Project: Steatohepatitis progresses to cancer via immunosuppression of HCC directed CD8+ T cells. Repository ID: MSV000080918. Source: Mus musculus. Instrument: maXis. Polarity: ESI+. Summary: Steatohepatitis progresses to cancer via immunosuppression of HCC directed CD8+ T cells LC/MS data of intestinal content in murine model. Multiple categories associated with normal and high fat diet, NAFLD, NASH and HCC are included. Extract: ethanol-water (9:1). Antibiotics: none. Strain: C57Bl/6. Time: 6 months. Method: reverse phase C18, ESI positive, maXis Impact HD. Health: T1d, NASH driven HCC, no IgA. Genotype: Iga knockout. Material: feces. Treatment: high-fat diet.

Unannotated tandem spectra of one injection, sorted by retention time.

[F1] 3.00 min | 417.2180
- dominant, > 30 %: 155.0797; 86.0974; 201.1248; 302.1486; 171.1124; 215.1371; 415.2932; 143.1202; 136.0781; 127.0877

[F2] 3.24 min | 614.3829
- dominant, > 30 %: 242.1492; 611.3367; 120.0833; 612.3381; 612.2769; 147.0782; 355.2327
- intermediate, 10–30 %: 215.1116; 110.0721; 247.1098

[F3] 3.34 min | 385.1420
- dominant, > 30 %: 303.1704; 180.1016
- intermediate, 10–30 %: 304.1751
- minor, ≤ 10 %: 273.1245; 86.0976; 181.1035; 124.0770; 260.1218; 116.0731; 120.0812

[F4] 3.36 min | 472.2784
- dominant, > 30 %: 472.2813; 130.0502; 229.1532; 86.0980; 229.1188; 120.0821; 231.1675; 230.1573; 132.1015; 215.1349

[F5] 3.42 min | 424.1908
- dominant, > 30 %: 303.1677; 180.1012
- intermediate, 10–30 %: 304.1722; 181.1059; 310.1735; 377.1429
- minor, ≤ 10 %: 116.0701; 359.1359; 120.0791; 138.0900

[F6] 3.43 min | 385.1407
- dominant, > 30 %: 303.1704; 180.1025
- intermediate, 10–30 %: 124.0765; 304.1703; 116.0719
- minor, ≤ 10 %: 181.1039

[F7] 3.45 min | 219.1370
- dominant, > 30 %: 219.1354; 177.0915
- intermediate, 10–30 %: 125.0954; 203.1058; 163.0784; 177.0103; 86.0942; 211.0499; 175.1153; 195.0152

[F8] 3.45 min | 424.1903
- dominant, > 30 %: 180.1017; 303.1708
- intermediate, 10–30 %: 86.0981
- minor, ≤ 10 %: 304.1747; 229.0966; 377.1404; 120.0785; 124.0695; 279.1357; 110.0719

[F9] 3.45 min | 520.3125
- dominant, > 30 %: 520.3055; 383.2692; 120.0816; 227.1031; 270.1856; 270.1659; 517.2699; 213.1639; 233.1282
- intermediate, 10–30 %: 253.1263

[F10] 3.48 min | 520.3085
- dominant, > 30 %: 520.3160; 171.1129; 120.0809; 517.2397; 474.9569; 143.1196; 518.2689; 270.1749; 383.2656; 431.2073

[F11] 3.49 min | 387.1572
- dominant, > 30 %: 180.1012
- intermediate, 10–30 %: 303.1696; 305.1848; 181.1051
- minor, ≤ 10 %: 304.1731; 306.1867; 385.1679; 385.2350

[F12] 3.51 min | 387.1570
- dominant, > 30 %: 180.1018
- intermediate, 10–30 %: 303.1694; 305.1859; 181.1055
- minor, ≤ 10 %: 306.1861; 126.0920; 116.0689; 201.1277; 86.0971; 124.0739

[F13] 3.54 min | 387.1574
- dominant, > 30 %: 180.1021; 305.1853
- intermediate, 10–30 %: 303.1670; 134.0963; 181.1056; 269.1508
- minor, ≤ 10 %: 304.1632; 229.1525; 126.0893; 385.1331

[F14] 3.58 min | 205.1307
- dominant, > 30 %: 205.1288
- intermediate, 10–30 %: 178.1226; 190.0923; 173.0111; 114.9768; 147.1300; 158.1462
- minor, ≤ 10 %: 196.1992; 201.0588; 188.9961

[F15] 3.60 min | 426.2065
- dominant, > 30 %: 180.1022; 305.1861
- intermediate, 10–30 %: 181.1034; 424.1834
- minor, ≤ 10 %: 306.1970; 120.0791; 86.0989; 424.2534; 123.0837; 303.1640

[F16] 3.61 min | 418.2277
- dominant, > 30 %: 416.1956; 86.0974; 159.0934; 175.1167; 170.0607; 416.2469; 416.1289; 286.1519; 400.1893; 102.0534

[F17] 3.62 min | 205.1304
- dominant, > 30 %: 205.1289
- intermediate, 10–30 %: 187.1164; 126.0590; 202.0983; 161.0986
- minor, ≤ 10 %: 198.9962; 98.9645; 179.1223; 185.0163; 158.0530

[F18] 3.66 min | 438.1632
- dominant, > 30 %: 438.1620
- intermediate, 10–30 %: 229.1543; 420.1594; 326.2064; 436.2603; 435.2240; 297.1711; 205.1326; 323.0975; 435.7073

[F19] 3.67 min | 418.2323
- dominant, > 30 %: 418.2322; 86.0985
- intermediate, 10–30 %: 227.1201; 159.0923; 398.1774; 235.1020; 287.1187; 130.0658; 224.1184; 136.0826

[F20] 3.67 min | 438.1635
- dominant, > 30 %: 438.1635; 420.1473
- intermediate, 10–30 %: 86.0957; 120.0813; 307.1039; 215.1448; 229.1153; 229.1393; 261.0978; 418.2484

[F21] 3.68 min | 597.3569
- dominant, > 30 %: 597.3587; 595.3403
- intermediate, 10–30 %: 86.0983; 120.0825; 594.3260; 215.1427; 136.0746; 595.2624; 322.1352; 474.2148

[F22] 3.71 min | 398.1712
- dominant, > 30 %: 227.1168; 255.1115; 398.1680; 213.1212; 283.1052
- intermediate, 10–30 %: 228.1186; 86.0979; 229.1534
- minor, ≤ 10 %: 130.0627; 256.1152

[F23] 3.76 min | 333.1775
- dominant, > 30 %: 333.1749
- intermediate, 10–30 %: 236.1261; 237.1290; 331.1600
- minor, ≤ 10 %: 315.1838; 330.7133; 86.0984; 277.1457; 201.0930; 181.9155

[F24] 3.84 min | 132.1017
- dominant, > 30 %: 86.0975; 132.1035
- intermediate, 10–30 %: 113.9617
- minor, ≤ 10 %: 90.9472; 87.1002

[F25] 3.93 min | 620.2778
- dominant, > 30 %: 620.2723; 617.3645; 217.1360
- intermediate, 10–30 %: 618.3649; 505.2197; 618.3239; 360.1924; 229.1599; 478.2004; 245.1260

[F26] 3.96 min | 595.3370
- dominant, > 30 %: 593.3289
- intermediate, 10–30 %: 215.1346; 129.1052; 592.3112; 86.0992; 395.2032; 487.7469; 531.2877; 159.0898; 234.0944

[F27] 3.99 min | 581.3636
- dominant, > 30 %: 581.3629; 579.3470
- intermediate, 10–30 %: 578.3441
- minor, ≤ 10 %: 229.1523; 86.0977; 120.0802; 235.1042; 215.1030; 578.2953; 351.1826

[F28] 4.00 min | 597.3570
- dominant, > 30 %: 595.3444; 597.3556; 215.1395
- intermediate, 10–30 %: 591.3063; 594.3416; 185.1631
- minor, ≤ 10 %: 594.8205; 356.2190; 539.7932; 594.2768

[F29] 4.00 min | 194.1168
- dominant, > 30 %: 194.1160
- intermediate, 10–30 %: 91.9741; 181.1160; 167.0126; 147.0806; 133.1043; 81.0695; 92.0856; 134.9562; 177.1240

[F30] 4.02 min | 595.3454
- dominant, > 30 %: 595.3385; 593.3275
- intermediate, 10–30 %: 136.0774; 592.3198; 159.0943; 351.1964; 215.1397; 549.2540; 197.1299; 592.1722

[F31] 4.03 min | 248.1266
- dominant, > 30 %: 248.1250; 116.0712; 105.0724
- intermediate, 10–30 %: 215.7903; 170.1016; 225.0813; 181.0554
- minor, ≤ 10 %: 121.0624; 167.0240; 221.0952

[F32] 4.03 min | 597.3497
- dominant, > 30 %: 597.3530; 595.3499
- intermediate, 10–30 %: 595.2522; 594.3362; 136.0759
- minor, ≤ 10 %: 167.0894; 337.1967; 86.0980; 579.3493; 125.0721

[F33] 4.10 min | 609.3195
- dominant, > 30 %: 609.3279; 120.0806; 607.3113; 606.3607
- intermediate, 10–30 %: 547.2915; 497.2493; 175.1210; 207.1165; 147.1112; 159.1125

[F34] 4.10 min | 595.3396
- dominant, > 30 %: 595.3424; 592.3212; 593.3359; 462.2669
- intermediate, 10–30 %: 229.1553; 344.1713; 345.1769; 593.2657; 337.2498; 86.0984

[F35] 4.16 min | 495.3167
- dominant, > 30 %: 213.1243
- intermediate, 10–30 %: 493.2701; 312.1805
- minor, ≤ 10 %: 214.1266; 283.2003; 86.0969; 116.0693; 479.2706; 120.0787; 305.1603

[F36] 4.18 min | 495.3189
- dominant, > 30 %: 213.1229
- intermediate, 10–30 %: 304.1553; 184.0741; 493.2725; 190.0915
- minor, ≤ 10 %: 116.0704; 129.1049; 313.1627; 86.0950; 213.0894

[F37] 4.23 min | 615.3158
- dominant, > 30 %: 615.3202; 613.3373
- intermediate, 10–30 %: 491.2352; 365.1489; 490.2319; 612.3484
- minor, ≤ 10 %: 137.0983; 202.0854; 366.1482; 322.1606

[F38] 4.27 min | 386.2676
- dominant, > 30 %: 386.2632
- intermediate, 10–30 %: 369.2423; 368.2522; 371.2559; 353.2360; 189.1307; 229.1561; 151.1193; 384.2003
- minor, ≤ 10 %: 185.8164

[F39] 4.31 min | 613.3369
- dominant, > 30 %: 613.3345; 611.3339; 519.3741; 610.3112
- intermediate, 10–30 %: 537.3934; 120.0798; 147.0786; 226.1106; 204.0834; 465.2564

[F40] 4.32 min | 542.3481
- dominant, > 30 %: 542.3526
- intermediate, 10–30 %: 498.4965
- minor, ≤ 10 %: 507.5002; 540.3276; 157.0988; 180.0990; 291.1665; 119.0846; 121.1003; 442.4908

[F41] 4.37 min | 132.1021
- dominant, > 30 %: 132.1040; 86.0977
- intermediate, 10–30 %: 104.0100
- minor, ≤ 10 %: 108.9911

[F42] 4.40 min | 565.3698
- dominant, > 30 %: 565.3694; 563.3532
- intermediate, 10–30 %: 120.0815
- minor, ≤ 10 %: 86.0976; 562.3542; 235.1401; 561.2929; 261.1570; 545.2322; 295.1816

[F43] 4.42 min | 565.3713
- dominant, > 30 %: 565.3713; 563.3548
- intermediate, 10–30 %: 562.3424
- minor, ≤ 10 %: 233.1597; 296.1997; 265.1227; 547.3511; 262.0211; 563.2399; 547.7441

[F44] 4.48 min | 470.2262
- dominant, > 30 %: 345.1429; 470.2278
- intermediate, 10–30 %: 346.1490
- minor, ≤ 10 %: 468.2719; 347.1551; 467.2836; 454.2340; 468.2144; 371.2596; 317.1505

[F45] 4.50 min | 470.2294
- dominant, > 30 %: 345.1423; 470.2257; 346.1466
- intermediate, 10–30 %: 467.2685
- minor, ≤ 10 %: 347.1454; 213.1371; 181.1077; 299.1325; 353.2445; 131.0856

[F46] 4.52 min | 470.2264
- dominant, > 30 %: 345.1461
- intermediate, 10–30 %: 470.2258; 467.2740
- minor, ≤ 10 %: 317.1452; 346.1583; 121.1020; 454.2308; 161.0950; 250.1775; 143.1055

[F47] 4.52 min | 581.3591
- dominant, > 30 %: 581.3592; 579.3500
- minor, ≤ 10 %: 563.3536; 578.3395; 360.1704; 564.3632; 309.1755; 166.0908; 504.9693; 125.0941

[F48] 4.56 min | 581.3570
- dominant, > 30 %: 581.3613; 579.3499
- intermediate, 10–30 %: 578.3329
- minor, ≤ 10 %: 223.1303; 120.0814; 141.0778; 578.2495; 525.3652; 236.1060; 355.2834

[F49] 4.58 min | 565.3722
- dominant, > 30 %: 565.3746; 563.3524
- intermediate, 10–30 %: 562.3530
- minor, ≤ 10 %: 379.2399; 541.1835; 545.3445; 543.1863; 542.1940; 547.3448; 563.2755

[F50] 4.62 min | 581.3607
- dominant, > 30 %: 581.3593; 579.3426
- minor, ≤ 10 %: 578.3362; 379.2121; 316.1606; 473.2845; 579.2389; 422.2564; 563.3281; 201.1248

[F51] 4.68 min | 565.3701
- dominant, > 30 %: 565.3688; 563.3536
- minor, ≤ 10 %: 487.3961; 562.2966; 86.0961; 177.0882; 562.3315; 270.1089; 215.1376

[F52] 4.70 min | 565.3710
- dominant, > 30 %: 565.3686; 563.3535
- intermediate, 10–30 %: 562.3427
- minor, ≤ 10 %: 86.0979; 291.1976; 155.0878; 163.0710; 563.2032; 463.3116; 297.1732

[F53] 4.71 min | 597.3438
- dominant, > 30 %: 597.3446; 595.3278
- intermediate, 10–30 %: 594.3223
- minor, ≤ 10 %: 577.3315; 130.0506; 199.1437; 307.1589; 231.2125; 122.0728; 513.2011

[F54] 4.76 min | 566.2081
- dominant, > 30 %: 543.1940; 445.2249; 427.2144
- intermediate, 10–30 %: 563.3560; 525.1823; 409.2010; 446.2291; 544.1902; 564.3645; 463.2321

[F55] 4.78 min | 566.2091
- dominant, > 30 %: 543.1917; 445.2239; 563.3542; 427.2118; 525.1798; 544.1942
- intermediate, 10–30 %: 409.2000; 446.2329; 463.2347; 564.3623

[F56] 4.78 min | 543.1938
- dominant, > 30 %: 543.1863; 445.2261; 507.5029; 443.1854; 541.3423; 489.3428; 498.4897; 427.2146
- intermediate, 10–30 %: 149.1321; 525.1942

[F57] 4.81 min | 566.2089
- dominant, > 30 %: 543.1892; 563.3583; 545.2062; 527.1990; 427.2144; 411.2205; 445.2268; 544.1998; 525.1819
- intermediate, 10–30 %: 564.3617

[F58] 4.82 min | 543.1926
- dominant, > 30 %: 543.1959; 498.4889; 107.0848; 121.1050; 527.1954; 541.2874; 471.3416; 427.1887; 180.0942; 491.2758

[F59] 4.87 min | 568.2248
- dominant, > 30 %: 545.2087; 527.1976; 411.2203
- intermediate, 10–30 %: 447.2430; 429.2289; 546.2169; 393.2077; 412.2239; 528.2014
- minor, ≤ 10 %: 547.2096

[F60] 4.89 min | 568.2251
- dominant, > 30 %: 545.2074; 527.1990; 411.2198
- intermediate, 10–30 %: 429.2302; 546.2114; 447.2408; 393.2101; 528.2017; 412.2258
- minor, ≤ 10 %: 491.1760
